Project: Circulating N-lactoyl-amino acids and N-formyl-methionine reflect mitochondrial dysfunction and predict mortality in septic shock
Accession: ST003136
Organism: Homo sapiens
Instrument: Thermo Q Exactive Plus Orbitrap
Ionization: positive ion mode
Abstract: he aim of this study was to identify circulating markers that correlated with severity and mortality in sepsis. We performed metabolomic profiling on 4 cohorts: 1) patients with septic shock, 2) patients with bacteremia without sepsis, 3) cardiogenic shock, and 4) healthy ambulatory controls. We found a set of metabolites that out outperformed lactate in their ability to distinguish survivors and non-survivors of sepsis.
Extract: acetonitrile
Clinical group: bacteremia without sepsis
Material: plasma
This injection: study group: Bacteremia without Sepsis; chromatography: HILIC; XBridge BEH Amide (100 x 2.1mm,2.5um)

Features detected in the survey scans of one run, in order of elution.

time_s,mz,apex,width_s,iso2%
213,285.027,2.9e4,8,-
213,98.984,2.8e4,15,-
214,150.113,5.4e5,6,-
214,163.042,2.6e5,9,-
214,126.066,2.4e5,8,-
214,154.072,1.3e5,10,-
214,133.032,6.0e4,10,-
214,71.037,4.2e4,21,-
214,416.316,3.3e4,6,-
214,137.060,2.5e4,15,-
215,298.115,1.6e5,9,-
215,579.293,1.6e5,6,-
215,597.303,1.4e5,6,-
215,418.553,1.1e5,15,-
215,485.268,1.0e5,6,-
215,112.051,9.2e4,10,-
215,87.092,4.6e4,14,-
215,207.049,2.6e4,6,-
215,399.347,2.4e4,23,-
216,227.175,5.8e5,6,-
216,192.069,9.0e4,14,-
216,303.170,8.4e4,9,-
216,589.302,7.5e4,8,-
216,182.067,6.1e4,8,-
216,169.134,6.1e4,6,-
216,715.091,6.0e4,15,-
216,421.549,4.4e4,10,-
216,197.129,3.6e4,8,-
216,150.058,3.4e4,11,-
216,666.055,3.4e4,15,-
218,91.054,1.8e5,19,-
218,259.104,1.8e5,9,-
218,509.335,1.2e5,5,-
218,464.192,1.1e5,7,-
218,611.052,5.5e4,11,-
218,274.092,3.9e4,11,-
218,83.049,3.8e4,18,-
218,528.263,3.8e4,6,-
218,711.120,3.7e4,15,-
218,127.062,3.3e4,5,-
218,110.035,3.0e4,6,-
218,292.103,2.4e4,6,-
219,219.076,2.7e5,6,-
219,547.305,2.2e5,5,-
219,481.218,1.4e5,6,-
219,530.278,1.1e5,5,-
219,478.197,1.1e5,11,-
219,454.293,1.0e5,6,-
219,226.107,5.5e4,30,-
219,285.006,5.3e4,7,-
219,283.008,4.7e4,7,-
219,305.186,3.2e4,18,-
220,148.043,5.8e5,6,-
220,158.154,4.2e5,6,-
220,234.040,7.6e4,23,-
220,132.066,6.9e4,14,-
220,871.078,6.1e4,13,-
220,366.548,5.6e4,14,-
220,713.567,5.3e4,10,-
220,551.561,3.7e4,14,-
220,71.061,3.5e4,43,-
220,346.038,3.4e4,18,-
220,711.570,3.2e4,7,-
220,301.139,3.1e4,7,-
220,85.076,3.1e4,26,-
220,473.553,3.0e4,15,-
220,141.999,2.7e4,6,-
220,269.211,2.6e4,20,-
220,90.061,2.6e4,18,-
220,299.258,2.5e4,14,-
221,248.092,8.4e5,5,-
221,285.047,8.0e5,19,-
221,442.060,7.5e5,15,-
221,129.066,6.1e5,6,-
221,707.076,5.9e5,21,-
221,552.060,5.6e5,15,-
221,283.050,5.5e5,16,-
221,247.108,5.5e5,5,-
221,450.048,5.4e5,16,-
221,287.044,5.4e5,19,-
221,395.047,5.3e5,18,-
221,554.057,5.2e5,14,36
221,147.076,4.8e5,5,-
221,389.056,4.8e5,18,-
221,553.059,4.6e5,16,-
221,503.051,4.5e5,12,-
221,114.055,4.1e5,15,-
221,100.051,3.7e5,10,-
221,721.055,3.4e5,18,26
221,181.038,3.3e5,19,-
221,136.076,3.3e5,5,-
221,495.062,3.2e5,10,-
221,79.228,3.2e5,16,-
221,551.062,3.0e5,16,-
221,344.041,2.7e5,20,-
221,550.062,2.6e5,14,-
221,605.062,2.6e5,12,93
221,79.006,2.5e5,16,-
221,319.165,2.5e5,9,-
221,266.116,2.4e5,5,-
221,79.450,2.4e5,16,-
221,113.107,2.2e5,6,-
221,660.064,2.0e5,16,-
221,339.048,2.0e5,18,-
221,658.066,2.0e5,11,-
221,289.041,1.8e5,15,-
221,445.054,1.7e5,15,-
221,124.039,1.7e5,19,-
221,447.051,1.7e5,11,-
221,128.046,1.6e5,10,-
221,609.056,1.6e5,14,-
221,874.074,1.6e5,15,59
221,397.044,1.5e5,18,-
221,505.048,1.5e5,11,-
221,662.061,1.4e5,15,-
221,232.043,1.4e5,23,-
221,341.045,1.3e5,18,-
221,603.064,1.3e5,10,-
221,452.045,1.2e5,15,-
221,230.046,1.2e5,20,-
221,79.672,1.2e5,15,-
221,171.076,1.1e5,6,-
221,101.071,1.1e5,76,-
221,78.784,1.1e5,10,-
221,873.075,1.1e5,25,-
221,419.552,1.1e5,10,-
221,337.051,1.1e5,18,-
221,141.066,1.1e5,15,-
221,656.069,1.1e5,16,-
221,449.337,8.3e4,6,-
221,664.057,7.6e4,16,-
221,417.555,7.5e4,15,-
221,304.129,7.5e4,4,-
221,392.050,7.4e4,10,-
221,311.548,7.3e4,15,-
221,180.065,7.1e4,11,-
221,271.227,7.0e4,17,-
221,312.547,6.9e4,18,-
221,449.047,6.9e4,11,-
221,420.551,6.5e4,15,-
221,443.057,6.3e4,13,-
221,145.061,6.3e4,9,-
221,870.079,6.1e4,11,-
221,88.064,6.0e4,25,-
221,364.552,5.9e4,9,-
221,714.566,5.8e4,10,-
221,365.550,5.7e4,14,-
221,310.550,5.5e4,10,-
221,500.053,5.5e4,15,-
221,154.050,5.4e4,9,-
221,595.349,5.4e4,6,-
221,548.064,5.3e4,9,-
221,819.071,5.2e4,14,-
221,199.083,5.2e4,11,-
221,105.034,5.0e4,9,-
221,630.421,4.9e4,7,-
221,79.894,4.7e4,15,-
221,552.559,4.7e4,15,-
221,142.061,4.5e4,20,-
221,181.072,4.4e4,12,-
221,119.126,4.1e4,24,-
221,343.041,4.1e4,14,-
221,821.071,4.1e4,11,-
221,196.067,4.1e4,16,-
221,383.331,4.0e4,6,-
221,712.567,4.0e4,11,-
221,194.070,3.9e4,20,-
221,95.086,3.9e4,29,-
221,178.061,3.7e4,10,-
221,113.046,3.7e4,22,-
221,88.112,3.7e4,23,-
221,554.556,3.6e4,21,-
221,874.572,3.6e4,16,-
221,980.080,3.6e4,15,-
221,112.076,3.4e4,17,-
221,310.176,3.3e4,15,-
221,207.113,3.2e4,9,-
221,654.072,3.1e4,18,-
221,140.034,2.9e4,10,-
221,169.086,2.8e4,20,-
221,193.122,2.5e4,10,-
223,74.096,8.4e5,10,-
223,127.050,4.7e5,9,8
223,205.064,4.5e5,7,-
223,302.123,2.1e5,6,-
223,159.077,2.0e5,11,-
223,158.081,1.4e5,14,-
223,98.060,1.3e5,15,-
223,271.075,1.3e5,4,-
223,208.043,1.3e5,5,-
223,456.332,1.1e5,6,-
223,100.039,9.1e4,17,-
223,254.060,9.0e4,14,-
223,140.016,8.0e4,4,-
223,90.055,7.9e4,15,-
223,113.035,7.7e4,11,-
223,118.050,7.2e4,11,-
223,138.055,7.0e4,20,-
223,394.047,6.5e4,12,-
223,593.333,5.9e4,11,-
223,184.097,5.5e4,9,-
223,131.082,5.5e4,12,-
223,108.081,5.3e4,11,-
223,498.056,4.8e4,15,-
223,140.046,4.7e4,11,-
223,502.051,4.7e4,10,-
223,558.050,4.6e4,15,-
223,93.065,4.5e4,22,-
223,153.066,4.5e4,16,-
223,126.022,4.3e4,5,-
223,553.558,4.3e4,21,-
223,507.045,4.3e4,11,-
223,253.216,4.2e4,17,-
223,173.092,4.1e4,14,-
223,416.556,4.0e4,13,-
223,313.545,3.8e4,16,-
223,139.087,3.7e4,34,-
223,183.035,3.4e4,18,-
223,109.040,3.3e4,10,-
223,140.071,3.0e4,14,-
223,156.102,3.0e4,14,-
223,171.102,2.9e4,14,-
223,139.075,2.7e4,16,-
223,125.060,2.6e4,10,-
223,155.045,2.4e4,6,-
224,304.212,7.6e5,7,-
224,144.066,6.1e5,14,-
224,146.081,4.4e5,5,-
224,240.102,4.2e5,10,-
224,188.128,4.2e5,6,-
224,203.049,3.9e5,4,-
224,76.039,3.7e5,10,-
224,216.044,3.2e5,5,-
224,142.123,2.3e5,5,-
224,217.107,1.7e5,5,-
224,102.055,1.7e5,15,-
224,190.107,1.6e5,6,-
224,120.011,1.2e5,26,-
224,124.112,1.2e5,4,-
224,170.970,1.1e5,9,-
224,172.097,1.0e5,15,-
224,160.097,9.8e4,5,-
224,153.091,9.0e4,6,-
224,204.087,7.3e4,10,-
224,649.323,7.0e4,10,-
224,173.081,6.8e4,10,-
224,127.075,6.4e4,6,-
224,155.070,6.4e4,33,-
224,125.096,6.0e4,5,-
224,157.061,5.9e4,11,-
224,107.086,5.9e4,11,-
224,166.086,5.1e4,19,-
224,96.044,4.1e4,47,-
224,95.024,3.7e4,26,-
224,189.058,3.6e4,21,-
224,111.044,3.5e4,19,-
224,651.338,3.4e4,6,-
224,81.070,3.1e4,26,-
224,272.186,3.1e4,9,-
224,161.092,2.9e4,12,-
224,109.065,2.5e4,12,-
225,153.041,2.4e5,9,-
225,99.055,1.9e5,125,-
225,182.048,1.6e5,4,-
225,113.060,1.0e5,5,-
225,169.061,9.9e4,14,-
225,255.098,7.6e4,5,-
225,303.134,6.9e4,14,-
225,204.123,6.9e4,7,-
225,135.081,6.4e4,75,-
225,126.055,5.1e4,24,-
225,268.102,4.6e4,7,-
225,337.176,4.2e4,7,-
225,307.165,3.5e4,12,-
225,238.108,3.5e4,5,-
225,97.065,2.8e4,30,-
226,85.028,2.0e5,4,-
226,271.092,2.0e5,7,-
226,175.071,1.5e5,9,-
226,361.166,1.1e5,7,-
226,207.013,7.7e4,5,-
226,278.033,5.6e4,5,-
226,131.118,5.3e4,9,-
226,344.139,5.2e4,6,-
226,102.066,3.7e4,9,-
226,335.160,3.2e4,26,-
228,466.316,7.7e5,7,-
228,254.220,4.4e5,6,-
228,121.028,3.9e5,5,-
228,80.050,3.6e5,38,-
228,430.295,3.2e5,7,-
228,448.306,3.1e5,7,-
228,483.343,2.1e5,5,-
228,150.113,1.9e5,9,-
228,256.224,1.6e5,6,-
228,196.061,1.5e5,6,-
228,412.284,1.4e5,6,-
228,187.096,8.6e4,9,-
228,119.086,6.0e4,41,-
228,364.196,3.3e4,5,-
228,187.126,3.0e4,40,-
228,85.065,3.0e4,5,-
228,290.269,2.8e4,20,-
228,237.149,2.6e4,6,-
228,117.102,2.4e4,23,-
229,269.059,2.5e5,11,-
229,286.140,1.3e5,7,-
229,414.053,1.2e5,5,-
229,189.069,1.0e5,9,-
229,146.980,6.2e4,29,-
229,210.076,3.7e4,8,-
229,252.126,3.5e4,5,-
229,247.168,3.2e4,10,-
229,87.092,3.1e4,11,-
229,293.098,3.0e4,5,-
229,243.070,2.7e4,5,-
230,337.143,2.8e5,11,-
230,100.112,2.6e5,39,-
230,180.102,1.4e5,10,-
230,408.180,1.2e5,10,-
230,244.066,1.1e5,7,-
230,301.118,8.5e4,15,-
230,182.081,7.7e4,23,-
230,223.054,7.1e4,17,-
230,277.209,7.0e4,8,-
230,364.142,6.4e4,12,-
230,266.106,6.2e4,19,-
230,484.244,6.1e4,5,-
230,316.776,5.6e4,14,-
230,266.139,5.3e4,6,-
230,239.106,5.2e4,9,-
230,170.081,4.0e4,25,-
230,202.050,4.0e4,7,-
230,216.123,3.8e4,8,-
230,275.095,3.5e4,33,-
230,310.132,3.4e4,10,-
230,154.086,3.4e4,33,-
230,101.060,3.3e4,33,-
230,130.065,3.0e4,12,-
230,223.063,2.8e4,10,-
230,308.116,2.7e4,31,-
230,324.147,2.7e4,10,-
230,655.297,2.7e4,11,-
230,159.047,2.6e4,7,-
230,335.067,2.5e4,13,-
231,100.022,7.2e5,9,-
231,162.055,3.7e5,5,-
231,299.139,1.3e5,11,-
231,118.065,1.0e5,5,-
231,221.092,9.1e4,10,-
231,112.039,8.7e4,10,-
231,147.027,8.4e4,6,-
231,305.150,8.2e4,9,-
231,203.081,7.3e4,8,-
231,105.001,6.8e4,8,-
231,274.119,5.9e4,6,-
231,312.155,5.7e4,11,-
231,180.087,5.6e4,11,-
231,220.119,5.5e4,9,-
231,147.003,4.9e4,13,-
231,488.298,4.6e4,9,-
231,312.782,4.4e4,13,-
231,178.053,3.9e4,5,-
231,147.024,3.5e4,8,-
231,374.735,3.5e4,11,-
231,372.738,3.5e4,13,-
231,225.005,2.9e4,9,-
231,511.374,2.8e4,6,-
231,388.712,2.8e4,11,-
231,435.180,2.7e4,7,-
231,223.985,2.7e4,6,-
231,241.119,2.6e4,10,-
231,432.694,2.5e4,13,-
231,761.589,2.4e4,11,-
231,229.118,2.4e4,5,-
233,137.046,4.2e5,6,-
233,257.226,4.0e5,4,-
233,96.922,3.0e5,14,-
233,104.071,2.9e5,55,-
233,298.115,2.5e5,5,-
233,89.035,1.5e5,14,-
233,166.072,1.4e5,6,-
233,343.006,8.8e4,9,-
233,314.779,8.1e4,13,-
233,535.288,7.8e4,5,-
233,269.088,7.4e4,5,-
233,258.818,6.8e4,13,-
233,250.988,6.5e4,10,-
233,188.092,6.1e4,13,-
233,718.022,6.0e4,8,-
233,720.020,5.6e4,8,-
233,341.009,5.5e4,8,-
233,716.025,5.4e4,8,-
233,287.100,4.6e4,17,-
233,206.118,4.3e4,8,-
233,209.117,4.1e4,8,-
233,347.000,4.0e4,6,-
233,498.270,3.7e4,5,-
233,138.066,3.7e4,24,-
233,290.002,3.7e4,6,-
